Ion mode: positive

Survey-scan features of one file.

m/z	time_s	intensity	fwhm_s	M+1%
554.429	948	6.6e1	10	-
616.432	948	6.5e1	5	-
663.621	948	6.3e1	5	-
598.508	949	1.2e2	11	-
610.592	949	1.2e2	3	-
650.636	949	8.9e1	4	-
616.446	949	7.5e1	16	-
499.484	949	7.1e1	8	-
469.347	949	5.7e1	4	-
790.561	949	5.5e1	10	-
471.347	949	5.1e1	10	-
286.907	949	4.9e1	7	-
575.512	949	1.3e2	23	-
406.920	949	1.3e2	7	-
636.604	949	1.2e2	7	-
485.374	949	1.1e2	6	-
599.501	949	9.2e1	4	-
674.626	949	9.0e1	19	-
645.586	949	7.2e1	8	-
421.339	949	7.1e1	6	-
429.314	949	6.1e1	6	-
514.512	949	5.7e1	5	-
377.297	949	5.5e1	7	-
716.537	949	4.3e1	7	-
617.442	949	4.3e1	8	-
713.629	949	4.0e1	8	-
530.441	950	1.3e2	3	-
593.561	950	1.3e2	14	-
424.354	950	1.3e2	6	-
507.450	950	1.3e2	19	-
516.432	950	9.8e1	32	-
463.387	950	7.6e1	5	-
569.574	950	6.9e1	6	-
409.341	950	5.8e1	13	-
291.247	950	5.4e1	10	-
628.542	950	1.4e2	8	-
630.570	950	1.4e2	21	-
547.481	950	1.2e2	14	-
662.629	950	1.1e2	17	-
626.542	950	9.6e1	6	-
527.411	950	8.2e1	4	-
336.291	950	5.3e1	10	-
660.468	950	5.2e1	14	-
410.914	951	8.2e1	7	-
647.593	951	6.5e1	9	-
619.436	951	5.1e1	3	-
472.368	951	4.9e1	5	-
632.587	951	1.4e2	31	-
567.546	951	1.3e2	26	-
478.422	951	1.3e2	18	-
660.613	951	1.0e2	18	-
617.555	951	8.0e1	5	-
461.371	951	7.7e1	13	-
623.605	951	6.8e1	7	-
471.359	951	6.7e1	4	-
486.388	951	5.9e1	8	-
365.281	951	5.4e1	11	-
407.334	951	5.1e1	7	-
710.613	951	5.0e1	11	-
217.102	951	4.7e1	3	-
375.260	951	3.5e1	8	-
498.383	952	1.1e2	33	-
644.585	952	9.8e1	14	-
463.380	952	8.5e1	11	-
513.397	952	8.4e1	11	-
443.329	952	7.8e1	3	-
501.390	952	7.8e1	8	-
474.376	952	7.5e1	6	-
515.416	952	7.0e1	15	-
460.365	952	6.3e1	5	-
570.581	952	5.0e1	6	-
365.276	952	4.6e1	4	-
431.323	952	4.2e1	8	-
472.475	952	3.7e1	10	-
615.505	952	1.2e2	8	-
648.614	952	1.2e2	17	-
454.359	952	1.1e2	8	-
487.366	952	1.1e2	16	-
532.388	952	9.9e1	6	-
555.541	952	9.5e1	5	-
517.433	952	9.3e1	6	-
406.924	952	8.2e1	6	-
391.278	952	8.0e1	5	-
585.488	952	7.9e1	10	-
528.527	952	7.0e1	13	-
678.656	952	6.7e1	7	-
415.299	952	6.3e1	4	-
542.544	952	6.0e1	5	-
355.276	952	5.0e1	6	-
663.637	952	4.8e1	8	-
145.953	952	4.0e1	6	-
398.354	952	4.0e1	6	-
561.498	953	1.3e2	37	-
401.279	953	1.2e2	30	-
481.434	953	9.9e1	14	-
502.414	953	9.1e1	10	-
436.370	953	8.0e1	15	-
186.981	953	7.7e1	4	-
746.537	953	7.6e1	46	-
411.351	953	7.6e1	7	-
